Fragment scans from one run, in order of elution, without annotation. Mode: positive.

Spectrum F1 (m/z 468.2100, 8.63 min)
over 25%:
258.0020
5 to 25%:
257.0683,256.0255

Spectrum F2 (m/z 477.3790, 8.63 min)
over 25%:
461.1949,427.2577,390.3682,373.9131,319.7430,302.3735,300.3725,104.9739

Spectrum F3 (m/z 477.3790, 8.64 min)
over 25%:
460.3197,459.1775,419.3073,334.2947
5 to 25%:
446.1991,433.1857,432.4607,431.4158,420.1882,416.9226,415.1129,409.6644,406.2939,401.3052,395.1601,375.2014,357.3051,318.2048,275.3100,267.0227,265.0360,250.2325,243.1538,225.1142
up to 5%:
462.9143,426.4535,383.1695,329.1799,317.3243,309.2057,301.1725,257.8896,221.1511,165.1340

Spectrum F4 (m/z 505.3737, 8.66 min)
over 25%:
496.8856,488.3021,487.4768,447.1303,415.5034,295.2627
5 to 25%:
486.8329,470.5358,468.5069,467.5462,463.3636,462.4325,461.1056,460.2726,447.7537,444.9441,443.4832,437.3986,434.2103,421.3138,416.2582,403.4001,400.1848,391.2784,385.4226,377.2773,375.3999,364.2617,343.3448,336.3622,328.0528,321.3686,297.2307,281.1159,255.2808,205.1079

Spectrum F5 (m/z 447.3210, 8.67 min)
over 25%:
341.2206,220.0667,219.0771,109.0084,108.0244
5 to 25%:
340.2350,238.0757,237.0524
up to 5%:
430.2155,388.1827,92.0364

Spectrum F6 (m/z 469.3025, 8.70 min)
over 25%:
469.3037,241.0949
5 to 25%:
260.0090,259.0155,258.0121,242.0982

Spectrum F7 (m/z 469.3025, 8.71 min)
over 25%:
241.1289
5 to 25%:
260.0356,242.0842

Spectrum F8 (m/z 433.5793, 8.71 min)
over 25%:
133.1080,133.0831
up to 5%:
114.0662

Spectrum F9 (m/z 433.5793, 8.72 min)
over 25%:
133.0627
5 to 25%:
414.7292

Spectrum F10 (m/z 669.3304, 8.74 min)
over 25%:
669.3318,613.2693,557.2073,369.1828,313.1202
5 to 25%:
614.2736,558.2095,370.1862,283.1097,245.0941,181.0263
up to 5%:
501.1443

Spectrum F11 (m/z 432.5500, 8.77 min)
over 25%:
414.4548,133.0417
5 to 25%:
415.2400
up to 5%:
132.0691,114.0798

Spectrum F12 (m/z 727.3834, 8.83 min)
over 25%:
669.4589
5 to 25%:
709.4803,708.4608,707.3854,697.5375,691.3803,684.3910,671.4048,667.6434,666.2468,645.3426,643.1279,629.2989,621.0601,578.5794,481.3793,439.2557
up to 5%:
725.8509,694.9406,679.3710,642.1543,638.2984,634.9838,562.6612

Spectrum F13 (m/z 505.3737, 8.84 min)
over 25%:
496.8937,488.4038,487.4448,469.5696,447.3786,420.3219
5 to 25%:
489.0215,477.7746,476.2102,473.4639,461.5062,458.4473,456.3931,449.2046,446.4712,445.2052,437.3941,421.3566,399.8140,398.3932,392.8611,390.7047,389.1129,387.3986,385.2709,383.7707,373.4052,339.2617,338.3084,323.2350,315.2007,295.1926,277.0829,254.2094,219.1999,204.1491

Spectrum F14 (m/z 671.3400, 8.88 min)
over 25%:
671.3386,615.2756,614.2720,559.2118,558.2097,371.1883,370.1858,369.1824,313.1198
5 to 25%:
613.2663,557.2089,315.1255,314.1235,284.1126,283.1094,245.0935,182.0296,181.0260
up to 5%:
502.1469,246.0969

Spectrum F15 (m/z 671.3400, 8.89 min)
over 25%:
615.1996,614.3329
5 to 25%:
613.3624,558.1822,370.1537
up to 5%:
559.1625,369.1680

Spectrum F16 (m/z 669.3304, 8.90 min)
over 25%:
669.3314,613.2687,557.2067,369.1825,313.1198
5 to 25%:
283.1093,245.0938,181.0260
up to 5%:
501.1432

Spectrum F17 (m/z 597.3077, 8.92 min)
over 25%:
256.0150
5 to 25%:
368.0677,336.0410,326.0565,294.0300,257.0183

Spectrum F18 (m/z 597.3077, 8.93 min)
over 25%:
466.2606,368.1045,255.9943
5 to 25%:
580.4008,579.5203,578.5199,561.2155,558.5789,553.4224,539.2998,538.2916,537.3016,536.2593,512.2263,468.3711,467.2799,387.1774,370.0837,369.0964,328.1093,326.1016,295.3399,294.0200,257.9452,257.0228,219.2391
up to 5%:
562.2974,511.3321,507.5499,336.0833,327.0909

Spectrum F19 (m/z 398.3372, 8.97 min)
over 25%:
132.0274
5 to 25%:
380.3662,352.4301,90.0866
up to 5%:
338.2388

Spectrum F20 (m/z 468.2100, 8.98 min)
over 25%:
258.0151
5 to 25%:
257.0903,256.0905

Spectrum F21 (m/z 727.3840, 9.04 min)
over 25%:
709.3032,669.2680,667.3414,509.2867
5 to 25%:
710.4446,708.4261,698.7421,697.4466,694.9901,691.4867,689.0548,682.7993,670.0612,668.3439,663.1878,653.4247,645.2905,643.0161,641.9269,637.5308,611.0976,574.3614,573.5105,510.1575,495.4418,482.4897,470.9986,467.2199
up to 5%:
702.1533,695.5953,694.1234,683.7567,661.6827,469.9537,371.2618

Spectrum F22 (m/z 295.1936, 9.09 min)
over 25%:
278.2918,277.2252,263.3264,235.2611
5 to 25%:
259.2914,253.2849,245.2682,199.2181,195.1305,193.2168,179.1687,123.1033,111.1243
up to 5%:
267.0459,225.2301,165.1883,151.1337

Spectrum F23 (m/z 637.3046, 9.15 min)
over 25%:
581.2963,581.2281,525.1707,353.1880
5 to 25%:
525.2364,469.1157,393.0867,337.0240,297.1253,241.0628,165.0313

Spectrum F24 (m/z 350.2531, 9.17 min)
over 25%:
171.1199
5 to 25%:
350.2543,218.1571,143.0888,133.1044,115.0937

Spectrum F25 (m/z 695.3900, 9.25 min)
over 25%:
695.3947,637.3412
5 to 25%:
581.2797
up to 5%:
353.1865

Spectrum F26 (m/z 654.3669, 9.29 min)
over 25%:
637.3148
5 to 25%:
636.2839,618.2606,436.1262
up to 5%:
569.2538

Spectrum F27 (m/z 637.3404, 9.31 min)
over 25%:
637.3422,581.2846,353.1878
5 to 25%:
581.2043,525.2229,525.1553,297.1252,241.0626,165.0311
up to 5%:
393.0865

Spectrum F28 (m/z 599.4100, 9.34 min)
over 25%:
260.0088,258.0118,221.1808,220.1776,219.1742,133.0857
5 to 25%:
543.1902,340.2848,313.1185,259.0158,177.1118
up to 5%:
341.2881

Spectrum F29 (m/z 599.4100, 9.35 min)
over 25%:
582.3382,581.4443,221.1249,220.1096,219.1428
5 to 25%:
580.3759,543.2292,526.1953,259.9753
up to 5%:
541.2572,539.1948,257.9068

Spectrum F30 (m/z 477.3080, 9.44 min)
over 25%:
357.1473,267.1815,250.1548,206.1520,205.1480,146.1114
5 to 25%:
301.2114,239.1308,237.1729,221.1212,207.1542,196.0046,167.9931,164.9207,161.0995,160.0275,147.1149,133.0983,132.0957,131.1117
up to 5%:
431.4947,418.1890,210.2698,203.7743,119.9782

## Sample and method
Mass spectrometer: LTQ Velos ETD
Sample: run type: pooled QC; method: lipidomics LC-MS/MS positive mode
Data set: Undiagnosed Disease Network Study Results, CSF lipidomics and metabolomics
